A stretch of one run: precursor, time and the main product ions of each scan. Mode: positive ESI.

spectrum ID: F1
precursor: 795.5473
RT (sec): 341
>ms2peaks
133.0862 (13)
215.1282 (16)
227.1337 (20)
371.2031 (13)
465.2687 (15)
625.3899 (11)
777.4139 (11)
791.5141 (59)
791.9429 (17)
792.4217 (23)
792.5134 (41)
793.4413 (52)
793.9496 (18)
795.5451 (100)
END

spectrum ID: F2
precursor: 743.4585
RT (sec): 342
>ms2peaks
171.0999 (67)
215.1288 (49)
227.1299 (94)
307.2640 (37)
383.2184 (33)
399.2379 (50)
415.2329 (94)
483.3678 (38)
555.3411 (49)
569.3308 (66)
707.4384 (33)
740.3779 (35)
741.4398 (100)
743.4494 (73)
END

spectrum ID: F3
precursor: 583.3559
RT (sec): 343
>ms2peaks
89.0568 (11)
95.0827 (10)
133.0863 (15)
170.1037 (11)
199.1316 (12)
227.1238 (11)
276.1573 (10)
307.2640 (40)
580.3139 (12)
580.3561 (14)
580.8785 (15)
581.3359 (59)
581.8286 (12)
583.3560 (100)
END

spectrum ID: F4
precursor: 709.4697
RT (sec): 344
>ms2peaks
109.1031 (11)
171.1415 (10)
177.1138 (10)
184.0755 (42)
187.1345 (10)
199.1324 (11)
215.1225 (16)
520.3359 (10)
627.4645 (14)
706.4387 (20)
707.3640 (100)
707.4245 (36)
707.4671 (32)
709.4726 (62)
END

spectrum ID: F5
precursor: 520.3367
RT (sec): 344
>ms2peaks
97.1000 (18)
110.1053 (12)
124.9941 (15)
133.0849 (24)
184.0741 (100)
253.1395 (19)
307.2576 (21)
437.3232 (13)
468.2684 (12)
503.3519 (12)
517.3186 (77)
517.8232 (44)
518.3208 (33)
520.3353 (59)
END

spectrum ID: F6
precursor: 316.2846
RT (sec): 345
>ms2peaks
88.0739 (33)
106.0849 (100)
107.0876 (6)
255.2313 (24)
256.2413 (5)
316.2859 (98)
END

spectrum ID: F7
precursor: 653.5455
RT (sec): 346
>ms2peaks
89.0597 (7)
133.0844 (5)
215.1295 (9)
307.2650 (10)
325.2716 (5)
331.1893 (5)
335.2167 (8)
338.2669 (100)
339.2699 (25)
561.3987 (7)
649.9007 (21)
650.3989 (19)
650.4680 (5)
651.4032 (15)
END

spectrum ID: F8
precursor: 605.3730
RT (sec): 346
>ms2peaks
121.0983 (9)
133.0836 (8)
277.2092 (8)
293.2115 (17)
307.2637 (27)
338.2670 (41)
349.1946 (7)
585.3749 (8)
602.3714 (19)
602.8618 (10)
603.3646 (25)
603.3953 (24)
603.8474 (7)
605.3695 (100)
END

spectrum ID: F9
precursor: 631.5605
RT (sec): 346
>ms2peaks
88.0737 (10)
106.0851 (21)
255.2330 (6)
316.2853 (100)
317.2891 (22)
318.2914 (5)
627.8842 (7)
628.3874 (6)
629.3975 (5)
END

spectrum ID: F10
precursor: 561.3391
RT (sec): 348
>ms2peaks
89.0570 (21)
107.0829 (19)
245.1398 (30)
281.2426 (22)
289.2551 (21)
307.2657 (76)
357.2094 (27)
447.2747 (20)
509.3531 (21)
558.3732 (57)
558.8427 (39)
559.3224 (58)
559.3788 (100)
559.8342 (39)
END

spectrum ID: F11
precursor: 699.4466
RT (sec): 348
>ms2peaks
89.0565 (14)
101.0602 (20)
197.1175 (9)
200.1367 (8)
293.2102 (10)
325.2661 (9)
371.1640 (9)
533.2799 (9)
605.4255 (30)
606.4237 (11)
696.4039 (13)
697.3145 (9)
697.4084 (30)
699.4398 (100)
END

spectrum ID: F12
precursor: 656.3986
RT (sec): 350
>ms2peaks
89.0551 (23)
109.0632 (16)
145.1006 (26)
451.3228 (14)
561.3932 (38)
619.4395 (16)
623.3601 (15)
623.4363 (22)
635.3912 (19)
637.4029 (20)
653.3503 (66)
654.3426 (20)
654.3978 (26)
656.4001 (100)
END

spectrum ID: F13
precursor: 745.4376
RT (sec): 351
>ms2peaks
125.0938 (29)
153.0909 (20)
171.1026 (32)
227.1308 (32)
245.1374 (33)
307.2646 (21)
415.2311 (26)
455.2538 (18)
483.3735 (54)
557.3179 (25)
649.4453 (100)
650.4521 (18)
742.4554 (24)
743.4472 (52)
END

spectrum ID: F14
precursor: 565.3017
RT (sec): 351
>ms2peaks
109.1021 (14)
117.0862 (9)
139.1108 (12)
143.1041 (9)
175.1314 (9)
210.0827 (11)
227.1290 (10)
293.2108 (9)
294.2066 (9)
307.2603 (20)
393.2379 (10)
562.3500 (14)
563.3481 (30)
565.3008 (100)
END

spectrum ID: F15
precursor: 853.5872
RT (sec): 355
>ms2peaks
133.0862 (14)
184.0775 (12)
215.1292 (12)
223.1398 (10)
307.2610 (11)
323.2627 (15)
776.5648 (11)
849.4908 (22)
849.5498 (39)
850.5674 (37)
851.4792 (15)
851.5309 (16)
851.5718 (16)
853.5902 (100)
END

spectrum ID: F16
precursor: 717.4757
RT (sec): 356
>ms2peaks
89.0589 (9)
215.1268 (14)
227.1254 (6)
307.2633 (8)
309.1882 (6)
323.2563 (9)
325.2760 (10)
360.2166 (6)
415.2317 (8)
421.2303 (8)
713.4499 (8)
714.4399 (41)
715.4335 (32)
717.4780 (100)
END

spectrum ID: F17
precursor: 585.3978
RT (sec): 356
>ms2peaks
81.0683 (1)
89.0590 (1)
103.0380 (1)
109.0994 (1)
171.0994 (2)
177.1156 (2)
187.1059 (1)
306.2203 (1)
307.2651 (2)
560.3176 (2)
582.3606 (14)
582.8500 (5)
583.3725 (10)
585.3978 (100)
END

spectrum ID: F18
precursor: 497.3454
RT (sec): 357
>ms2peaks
95.0872 (3)
184.0743 (32)
185.0763 (3)
236.1629 (3)
307.2667 (6)
357.2319 (2)
415.1860 (6)
451.2211 (2)
480.3388 (2)
494.3177 (14)
494.7943 (8)
495.3201 (15)
495.3709 (4)
497.3435 (100)
END

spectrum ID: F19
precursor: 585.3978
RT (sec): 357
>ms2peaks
89.0587 (4)
99.0418 (6)
109.0995 (4)
161.1273 (4)
177.1092 (5)
221.1349 (5)
227.1242 (5)
323.2582 (7)
582.3495 (30)
582.8461 (14)
583.2659 (7)
583.2889 (8)
583.3708 (33)
585.4001 (100)
END

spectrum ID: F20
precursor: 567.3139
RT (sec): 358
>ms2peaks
89.0591 (3)
177.1175 (3)
199.1385 (3)
227.1222 (3)
307.2591 (3)
380.2053 (4)
393.2186 (4)
402.3177 (4)
564.3173 (4)
564.3736 (5)
565.2520 (3)
565.2906 (4)
565.3510 (12)
567.3161 (100)
END

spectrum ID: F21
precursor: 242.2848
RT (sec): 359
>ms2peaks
81.0687 (5)
93.0696 (5)
123.0737 (4)
142.0195 (6)
169.0881 (4)
199.1261 (4)
200.8581 (5)
205.1252 (6)
208.1046 (4)
218.0770 (5)
219.0162 (5)
222.1283 (6)
223.0503 (7)
242.2819 (100)
END

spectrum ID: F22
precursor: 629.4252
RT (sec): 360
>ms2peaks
89.0553 (2)
133.0850 (3)
177.1088 (2)
199.1326 (2)
215.1322 (3)
221.1393 (2)
223.1505 (2)
227.1293 (2)
307.2630 (5)
626.3774 (3)
626.4047 (3)
626.8683 (4)
627.3958 (9)
629.4235 (100)
END

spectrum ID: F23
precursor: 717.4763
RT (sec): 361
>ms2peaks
81.0661 (4)
153.0855 (4)
215.1273 (6)
307.2634 (6)
323.2617 (4)
415.2271 (4)
585.2984 (4)
697.4319 (5)
713.4588 (6)
713.8827 (4)
714.4456 (9)
715.4262 (10)
715.9192 (4)
717.4769 (100)
END

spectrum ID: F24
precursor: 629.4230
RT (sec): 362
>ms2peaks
133.0847 (4)
177.1083 (3)
221.1366 (2)
227.1260 (3)
307.2619 (7)
333.2075 (2)
353.2059 (2)
441.2981 (2)
611.3917 (2)
626.3893 (10)
626.8604 (2)
627.3969 (11)
627.8835 (3)
629.4237 (100)
END

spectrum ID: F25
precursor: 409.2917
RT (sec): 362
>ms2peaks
93.0679 (8)
95.0862 (7)
99.0386 (6)
121.1017 (6)
133.1055 (5)
145.1047 (5)
174.0982 (5)
251.1658 (5)
253.1933 (6)
272.1541 (5)
393.3463 (5)
407.2339 (5)
407.2773 (22)
409.2924 (100)
END

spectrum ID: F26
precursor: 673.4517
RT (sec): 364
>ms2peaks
111.1168 (2)
133.0918 (2)
171.1021 (2)
219.1279 (2)
257.1462 (3)
307.2627 (6)
485.2890 (2)
670.4175 (4)
670.4976 (2)
670.9070 (3)
671.3352 (2)
671.4149 (7)
671.8845 (2)
673.4487 (100)
END

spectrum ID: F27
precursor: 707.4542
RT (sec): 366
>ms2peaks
100.0870 (3)
133.0839 (9)
184.0760 (11)
215.1259 (5)
355.2504 (4)
651.4182 (3)
691.4026 (6)
691.9268 (5)
704.4197 (9)
704.9496 (3)
705.4210 (31)
705.4669 (27)
705.9263 (20)
707.4553 (100)
END

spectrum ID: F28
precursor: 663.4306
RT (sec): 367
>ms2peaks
89.0570 (13)
133.0873 (12)
211.0937 (6)
223.1295 (11)
243.1270 (7)
307.2618 (10)
323.2570 (10)
633.4589 (5)
659.9047 (5)
660.4296 (8)
661.3991 (35)
661.4532 (24)
661.8980 (17)
663.4319 (100)
END

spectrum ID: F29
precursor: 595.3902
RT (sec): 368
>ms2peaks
123.1189 (7)
133.0873 (9)
167.1040 (6)
171.0594 (6)
177.1123 (8)
221.1352 (7)
227.2039 (12)
577.3936 (11)
578.3864 (7)
592.3566 (11)
592.8695 (6)
593.3215 (11)
593.3642 (16)
595.3833 (100)
END

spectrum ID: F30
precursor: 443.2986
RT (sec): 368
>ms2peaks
121.0627 (5)
123.1130 (2)
133.0947 (3)
177.1102 (3)
249.1583 (2)
307.2619 (2)
391.6918 (2)
407.2935 (2)
423.3060 (2)
425.3439 (3)
441.2643 (22)
441.3173 (10)
441.7661 (8)
443.2981 (100)
END

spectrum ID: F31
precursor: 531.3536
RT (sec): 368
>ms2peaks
125.0959 (14)
171.1032 (11)
201.1440 (9)
221.1378 (11)
227.1271 (25)
291.2290 (8)
343.2478 (27)
369.2331 (8)
371.2454 (15)
387.2367 (23)
513.3438 (28)
529.3154 (69)
529.8161 (50)
531.3514 (100)
END

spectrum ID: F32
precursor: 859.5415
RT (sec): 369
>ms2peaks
89.0586 (2)
287.1459 (1)
611.3295 (1)
773.4340 (5)
774.4307 (2)
855.5032 (2)
855.5849 (4)
856.0157 (1)
856.5153 (2)
856.5945 (3)
857.0123 (1)
857.4949 (3)
857.5873 (2)
859.5421 (100)
END

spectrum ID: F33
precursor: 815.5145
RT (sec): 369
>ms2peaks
133.0866 (1)
184.0733 (2)
246.1088 (1)
271.1536 (1)
331.1767 (1)
463.2503 (1)
523.2704 (1)
729.4070 (4)
730.4175 (2)
811.4427 (1)
811.5704 (3)
812.5608 (2)
813.4991 (2)
815.5148 (100)
END

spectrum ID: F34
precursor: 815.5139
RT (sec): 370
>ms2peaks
133.0840 (1)
184.0744 (1)
271.1494 (1)
463.2476 (1)
479.2444 (1)
551.2963 (1)
567.3090 (1)
729.4034 (5)
730.4072 (1)
731.4183 (1)
811.5604 (2)
812.5508 (1)
813.4905 (1)
815.5146 (100)
END

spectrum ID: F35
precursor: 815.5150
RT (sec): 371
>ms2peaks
89.0563 (1)
133.0851 (1)
184.0732 (1)
463.2478 (1)
479.2409 (1)
551.3008 (1)
729.3963 (2)
730.4055 (1)
811.5572 (4)
812.5656 (3)
813.5030 (1)
813.5633 (1)
815.5144 (100)
END

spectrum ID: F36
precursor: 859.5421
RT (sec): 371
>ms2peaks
133.0862 (2)
199.0923 (1)
419.2233 (1)
435.2234 (1)
507.2774 (1)
523.2704 (1)
773.4297 (2)
774.4293 (1)
855.5917 (5)
856.5898 (2)
857.4996 (1)
857.5371 (1)
857.5914 (1)
859.5413 (100)
END

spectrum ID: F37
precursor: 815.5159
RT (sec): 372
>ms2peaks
133.0862 (2)
184.0694 (1)
199.0946 (1)
287.1444 (1)
375.1936 (1)
391.1897 (1)
463.2496 (1)
729.4052 (2)
730.4047 (1)
795.5270 (1)
811.5576 (3)
812.5685 (2)
813.5611 (1)
815.5151 (100)
END

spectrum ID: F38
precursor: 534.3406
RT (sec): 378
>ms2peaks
89.0581 (11)
133.0859 (9)
155.0959 (4)
188.1028 (3)
210.1168 (4)
221.1398 (5)
276.1529 (4)
523.3475 (7)
523.8497 (5)
531.3364 (11)
531.3872 (61)
531.8393 (6)
532.3864 (26)
534.3367 (100)
END

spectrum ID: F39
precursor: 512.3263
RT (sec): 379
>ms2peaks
89.0590 (9)
133.0840 (15)
144.0769 (5)
155.1004 (4)
166.0882 (5)
177.1127 (7)
221.1377 (6)
232.1320 (4)
327.1986 (6)
501.3335 (6)
509.3188 (12)
509.8232 (8)
510.3172 (6)
512.3241 (100)
END

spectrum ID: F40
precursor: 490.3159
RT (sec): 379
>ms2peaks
89.0576 (17)
133.0853 (14)
155.0983 (7)
177.1105 (10)
210.1131 (4)
221.1363 (3)
395.2272 (6)
479.3238 (3)
479.8217 (4)
487.3031 (17)
487.3613 (59)
487.8095 (8)
488.3643 (29)
490.3107 (100)
END

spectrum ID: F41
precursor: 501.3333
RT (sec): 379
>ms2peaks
87.0406 (20)
89.0584 (81)
133.0847 (100)
144.0770 (73)
166.0889 (25)
177.1142 (28)
188.1014 (37)
333.1877 (18)
359.2044 (23)
485.3497 (57)
486.3392 (22)
498.3160 (52)
499.3583 (36)
501.3385 (82)
END

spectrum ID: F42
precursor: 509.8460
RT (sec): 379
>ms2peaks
89.0587 (13)
133.0852 (7)
177.1118 (5)
188.1014 (4)
232.1298 (7)
327.2037 (4)
507.3295 (100)
508.3318 (31)
END

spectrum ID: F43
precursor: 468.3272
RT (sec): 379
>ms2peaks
80.0530 (14)
85.0980 (20)
89.0576 (100)
102.0649 (13)
124.0791 (18)
133.0843 (90)
155.0985 (35)
177.1137 (61)
210.1189 (21)
221.1377 (33)
457.3070 (13)
465.2939 (48)
465.7935 (14)
466.2953 (19)
END

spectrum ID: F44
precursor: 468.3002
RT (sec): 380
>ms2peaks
89.0579 (20)
102.0670 (5)
124.0794 (4)
133.0854 (17)
155.0975 (6)
177.1128 (11)
188.1021 (4)
199.1256 (7)
283.1743 (8)
457.3042 (5)
465.2904 (12)
465.7941 (8)
466.2899 (5)
468.2987 (100)
END

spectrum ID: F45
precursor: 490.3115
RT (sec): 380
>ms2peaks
85.1000 (4)
89.0569 (17)
133.0872 (9)
177.1122 (7)
199.1257 (5)
323.2564 (5)
479.3191 (6)
487.3013 (11)
487.3601 (100)
487.8073 (9)
488.3194 (8)
488.3626 (36)
490.3099 (79)
END

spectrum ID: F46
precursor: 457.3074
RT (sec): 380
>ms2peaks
85.0987 (33)
89.0583 (100)
133.0853 (67)
144.0779 (29)
166.0872 (26)
188.1031 (21)
199.1273 (24)
210.1173 (30)
221.1420 (21)
333.1916 (25)
441.3216 (29)
454.7982 (23)
455.3298 (22)
457.3102 (45)
END

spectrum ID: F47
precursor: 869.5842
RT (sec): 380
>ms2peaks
133.0866 (1)
177.1098 (1)
865.5194 (1)
865.6335 (5)
866.6345 (2)
867.4993 (1)
867.6207 (1)
869.5838 (100)
END

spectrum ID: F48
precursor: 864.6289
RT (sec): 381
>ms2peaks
85.0995 (4)
89.0582 (27)
117.0893 (5)
133.0851 (25)
169.1958 (3)
177.1110 (15)
213.2240 (4)
803.5721 (8)
847.6044 (7)
860.5381 (3)
861.5457 (4)
861.6181 (11)
862.6218 (10)
864.6288 (100)
END

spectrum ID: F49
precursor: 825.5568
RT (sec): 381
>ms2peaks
821.6049 (2)
822.6082 (2)
823.4387 (1)
823.6100 (1)
825.5569 (100)
END

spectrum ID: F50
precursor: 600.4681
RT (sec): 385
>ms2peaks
85.0987 (7)
89.0579 (34)
113.1315 (4)
133.0846 (35)
177.1118 (19)
221.1379 (6)
371.2287 (5)
415.2538 (12)
539.4152 (9)
583.4424 (31)
584.4436 (13)
597.4571 (23)
598.4623 (9)
600.4699 (100)
END

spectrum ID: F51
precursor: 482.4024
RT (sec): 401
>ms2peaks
85.0989 (10)
89.0575 (36)
113.1304 (6)
133.0848 (37)
177.1121 (21)
183.2143 (5)
221.1392 (5)
271.2642 (5)
283.1752 (64)
284.1768 (8)
465.3792 (100)
466.3812 (22)
467.3831 (6)
482.4073 (34)
END

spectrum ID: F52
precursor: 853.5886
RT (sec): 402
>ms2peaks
85.1016 (1)
89.0566 (2)
173.1180 (1)
227.1310 (1)
241.1451 (1)
245.1392 (2)
341.3046 (2)
511.3966 (1)
849.5499 (1)
849.6277 (4)
850.5829 (1)
850.6430 (2)
851.5535 (1)
853.5886 (100)
END

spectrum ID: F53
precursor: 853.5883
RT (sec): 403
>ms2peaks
85.0634 (1)
89.0602 (1)
133.0853 (1)
184.0742 (1)
222.1382 (1)
227.1272 (1)
301.2783 (1)
560.8589 (1)
849.5524 (1)
849.6375 (3)
850.6548 (2)
851.5220 (1)
851.5584 (1)
853.5880 (100)
END

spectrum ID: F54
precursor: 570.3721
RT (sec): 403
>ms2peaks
85.0982 (4)
89.0572 (16)
133.0849 (20)
177.1122 (18)
221.1397 (5)
327.2014 (4)
371.2270 (9)
553.4302 (19)
554.4313 (6)
567.3643 (6)
567.8854 (8)
568.3653 (4)
568.3881 (4)
570.3660 (100)
END

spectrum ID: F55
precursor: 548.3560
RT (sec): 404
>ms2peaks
89.0577 (18)
99.1148 (4)
133.0845 (15)
177.1132 (14)
199.1254 (4)
537.3640 (5)
545.4012 (90)
545.8553 (5)
546.4030 (44)
548.3526 (100)
END

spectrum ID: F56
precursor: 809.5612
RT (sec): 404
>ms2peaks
133.0798 (1)
175.1314 (1)
184.0757 (1)
213.1154 (1)
215.1292 (1)
805.5162 (1)
805.6154 (2)
806.0115 (1)
806.6054 (1)
806.6511 (1)
807.5403 (2)
807.7954 (1)
808.0114 (1)
809.5614 (100)
END

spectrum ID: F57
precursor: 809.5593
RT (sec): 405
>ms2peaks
89.0599 (1)
184.0696 (1)
283.2580 (1)
355.2812 (1)
494.3265 (1)
805.6083 (2)
805.9799 (1)
806.5262 (1)
806.6096 (2)
807.5035 (1)
809.5620 (100)
END

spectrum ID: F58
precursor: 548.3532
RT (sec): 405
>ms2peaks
85.1000 (4)
89.0577 (12)
133.0856 (20)
177.1116 (8)
545.4014 (94)
545.8764 (4)
546.4025 (33)
548.3514 (100)
END

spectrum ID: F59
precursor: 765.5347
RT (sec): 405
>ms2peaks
81.0694 (1)
83.0832 (1)
85.1054 (1)
89.0583 (1)
177.1079 (1)
566.4673 (1)
761.5941 (1)
761.9824 (1)
762.4647 (1)
762.5760 (1)
763.4452 (1)
763.5251 (1)
765.5342 (100)
END

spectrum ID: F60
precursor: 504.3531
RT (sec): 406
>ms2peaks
87.0427 (5)
89.0583 (26)
133.0850 (28)
155.0969 (7)
177.1129 (14)
221.1362 (7)
501.3758 (100)
501.8225 (10)
502.3779 (37)
END

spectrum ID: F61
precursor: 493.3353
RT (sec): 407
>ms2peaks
85.0978 (15)
89.0578 (69)
133.0859 (36)
166.0892 (10)
177.1127 (20)
188.1032 (9)
221.1388 (11)
255.2305 (100)
256.2350 (14)
479.3942 (13)
490.3320 (10)
490.3712 (12)
491.2897 (12)
491.3268 (18)
END

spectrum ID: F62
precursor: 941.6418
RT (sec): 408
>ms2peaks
89.0581 (1)
125.0968 (1)
133.0838 (1)
215.1250 (1)
239.1672 (1)
937.6215 (1)
937.6889 (4)
938.6854 (2)
939.6048 (1)
939.6305 (1)
939.6900 (1)
941.6418 (100)
END

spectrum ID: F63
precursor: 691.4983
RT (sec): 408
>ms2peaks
85.0988 (1)
89.0573 (1)
133.0826 (1)
177.1119 (1)
270.3168 (1)
307.2627 (1)
416.2379 (1)
687.4346 (3)
687.9412 (13)
688.4438 (8)
688.9432 (3)
689.4434 (2)
689.4705 (2)
691.4971 (100)
END

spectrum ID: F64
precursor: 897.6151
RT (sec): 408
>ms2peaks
133.0851 (1)
893.5467 (1)
893.6609 (4)
894.6675 (2)
895.5926 (1)
897.6147 (100)
END

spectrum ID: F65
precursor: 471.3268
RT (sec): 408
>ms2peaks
85.0983 (4)
89.0579 (13)
133.0871 (6)
144.0756 (3)
166.0901 (2)
177.1121 (6)
178.1176 (3)
191.1824 (2)
251.0487 (4)
264.1936 (3)
289.1624 (2)
437.2302 (3)
469.3464 (4)
471.3304 (100)
END

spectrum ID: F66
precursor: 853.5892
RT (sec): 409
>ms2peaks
849.5316 (1)
849.5682 (1)
849.6343 (4)
850.6327 (3)
851.5107 (1)
851.5739 (1)
853.5882 (100)
END

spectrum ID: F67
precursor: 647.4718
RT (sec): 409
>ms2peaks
85.0988 (1)
89.0587 (2)
133.0839 (3)
191.1264 (1)
265.1661 (1)
283.2615 (1)
643.9150 (20)
644.4164 (15)
644.9155 (5)
645.4229 (2)
645.4534 (2)
647.4699 (100)
END

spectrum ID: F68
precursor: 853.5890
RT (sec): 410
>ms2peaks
849.5544 (1)
849.6387 (3)
850.5467 (1)
850.6407 (3)
851.5714 (1)
851.6434 (1)
853.5879 (100)
END

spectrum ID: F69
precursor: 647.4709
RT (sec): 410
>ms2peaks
89.0572 (2)
90.0621 (1)
133.0849 (3)
177.1123 (1)
221.1367 (1)
283.2617 (1)
643.4225 (1)
643.9147 (16)
644.4150 (9)
644.4858 (1)
644.9115 (5)
645.4159 (2)
645.4598 (3)
647.4706 (100)
END

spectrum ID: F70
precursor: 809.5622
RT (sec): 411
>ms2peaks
805.5227 (1)
805.6115 (2)
806.6166 (2)
807.4509 (1)
807.5114 (1)
809.5612 (100)
END

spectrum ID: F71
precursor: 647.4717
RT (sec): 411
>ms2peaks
87.0427 (1)
89.0574 (2)
133.0817 (2)
177.1115 (3)
283.2619 (2)
413.2676 (1)
643.4189 (1)
643.9172 (14)
644.4133 (13)
644.4887 (1)
644.9194 (3)
645.4224 (3)
645.4534 (3)
647.4702 (100)
END

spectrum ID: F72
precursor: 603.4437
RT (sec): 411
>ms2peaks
89.0590 (2)
99.1146 (1)
133.0840 (2)
599.3895 (1)
599.8880 (21)
600.3912 (17)
600.8870 (5)
601.3691 (2)
601.4265 (2)
603.4447 (100)
END

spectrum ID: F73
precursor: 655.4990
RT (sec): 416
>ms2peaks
89.0570 (86)
133.0849 (64)
177.1114 (30)
184.0736 (100)
221.1382 (23)
227.2345 (15)
271.2631 (56)
283.2679 (16)
309.2786 (26)
315.2909 (32)
459.2744 (47)
652.4177 (46)
653.4171 (27)
655.5013 (44)
END

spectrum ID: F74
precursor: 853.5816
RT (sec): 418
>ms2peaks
89.0572 (2)
133.0848 (1)
221.1411 (1)
243.1545 (1)
283.2643 (11)
284.2657 (2)
849.5692 (1)
849.6374 (2)
850.5836 (1)
850.6467 (1)
851.0726 (1)
851.5677 (1)
851.6398 (1)
853.5880 (100)
END

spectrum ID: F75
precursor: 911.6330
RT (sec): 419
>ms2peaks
133.0842 (1)
177.1082 (1)
907.5311 (1)
907.6006 (4)
907.6761 (3)
908.6049 (1)
908.6808 (1)
909.5951 (1)
911.6310 (100)
END

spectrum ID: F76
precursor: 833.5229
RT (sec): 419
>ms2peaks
85.1007 (3)
89.0572 (9)
133.0847 (12)
177.1114 (9)
221.1347 (4)
265.1591 (4)
283.2637 (46)
284.2675 (8)
285.2770 (6)
830.5129 (4)
831.0387 (25)
831.5430 (30)
831.5969 (10)
833.5196 (100)
END

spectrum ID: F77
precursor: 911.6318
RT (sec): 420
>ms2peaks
133.0848 (1)
907.5961 (5)
907.6801 (3)
908.5375 (1)
908.5975 (4)
908.6913 (2)
909.5447 (1)
909.6035 (1)
911.6301 (100)
END

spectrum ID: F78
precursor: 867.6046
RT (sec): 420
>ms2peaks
863.5780 (3)
863.6528 (1)
864.5778 (2)
864.6628 (1)
865.5763 (1)
867.6047 (100)
END

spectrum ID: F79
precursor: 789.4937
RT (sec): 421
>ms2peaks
89.0584 (7)
113.1304 (2)
117.0891 (2)
133.0850 (9)
166.0946 (2)
177.1099 (3)
221.1376 (3)
283.2623 (46)
284.2670 (9)
778.9973 (3)
786.4825 (3)
787.0163 (16)
787.5175 (31)
789.4900 (100)
END

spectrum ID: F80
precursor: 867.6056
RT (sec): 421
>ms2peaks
89.0563 (1)
133.0849 (1)
863.5741 (3)
863.6450 (2)
864.5797 (2)
864.6460 (1)
865.5820 (2)
865.6569 (1)
867.6033 (100)
END

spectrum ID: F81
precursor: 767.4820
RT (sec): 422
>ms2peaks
283.2643 (14)
764.9994 (10)
765.5334 (100)
767.4794 (27)
END

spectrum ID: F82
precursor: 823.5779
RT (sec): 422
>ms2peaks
133.0844 (1)
215.1311 (1)
819.5389 (1)
819.6270 (2)
820.5487 (2)
820.6236 (1)
821.5508 (1)
823.5773 (100)
END

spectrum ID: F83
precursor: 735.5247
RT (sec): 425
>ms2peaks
133.0832 (1)
283.2639 (1)
731.4943 (1)
732.5012 (1)
732.5730 (1)
733.4970 (2)
735.5237 (100)
END

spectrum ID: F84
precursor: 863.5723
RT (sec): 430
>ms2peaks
89.0579 (2)
133.0874 (2)
177.1107 (1)
241.2481 (1)
283.2614 (1)
309.2738 (2)
310.2812 (1)
315.2919 (1)
581.3164 (2)
859.6253 (1)
860.5650 (1)
860.6147 (1)
861.5609 (2)
863.5730 (100)
END

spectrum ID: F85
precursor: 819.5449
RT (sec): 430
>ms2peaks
85.1027 (1)
89.0561 (3)
133.0841 (2)
177.1140 (2)
184.0728 (3)
185.0774 (1)
271.2631 (1)
309.2776 (2)
311.2910 (2)
537.2878 (2)
815.5723 (1)
817.5298 (1)
818.0027 (1)
819.5450 (100)
END

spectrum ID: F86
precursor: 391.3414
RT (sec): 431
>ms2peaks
81.0667 (10)
89.0578 (100)
97.0983 (11)
133.0827 (54)
134.0878 (24)
145.0972 (8)
151.0981 (14)
177.1116 (13)
183.2112 (10)
195.0979 (11)
195.1230 (84)
196.1251 (9)
224.1632 (9)
391.3443 (99)
END

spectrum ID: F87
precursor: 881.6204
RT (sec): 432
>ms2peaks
133.0853 (1)
177.1123 (1)
283.2634 (3)
309.2749 (1)
819.5593 (1)
877.5419 (2)
877.6122 (1)
877.6714 (3)
878.4893 (1)
878.5612 (2)
878.6566 (1)
879.5035 (1)
879.5818 (1)
881.6196 (100)
END

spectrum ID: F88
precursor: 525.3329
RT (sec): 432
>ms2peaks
89.0581 (7)
101.0585 (7)
133.0841 (6)
147.1166 (3)
203.1825 (3)
221.1364 (5)
283.2629 (26)
284.2658 (7)
285.2737 (3)
507.4232 (5)
522.3216 (6)
522.8306 (4)
523.3593 (31)
525.3345 (100)
END

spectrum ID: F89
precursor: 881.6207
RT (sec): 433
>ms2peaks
89.0598 (1)
133.0849 (1)
283.2625 (1)
309.2817 (1)
877.5461 (2)
877.6658 (2)
878.0448 (1)
878.5057 (1)
878.5599 (3)
878.6586 (1)
879.5235 (1)
879.5714 (1)
879.6169 (2)
881.6202 (100)
END

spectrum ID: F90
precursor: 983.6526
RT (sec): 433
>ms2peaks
89.0544 (1)
133.0816 (1)
283.2639 (6)
284.2678 (2)
727.4077 (1)
979.6095 (1)
979.6388 (1)
979.7188 (3)
979.9124 (1)
980.6271 (1)
980.7057 (2)
981.5879 (1)
981.6450 (3)
983.6559 (100)
END

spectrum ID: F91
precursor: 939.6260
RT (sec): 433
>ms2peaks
133.0850 (1)
283.2634 (3)
284.2692 (2)
683.3746 (1)
684.3825 (1)
918.6417 (1)
935.6770 (4)
936.5704 (1)
936.6439 (1)
936.6768 (1)
937.0934 (1)
937.6342 (1)
939.6269 (100)
END
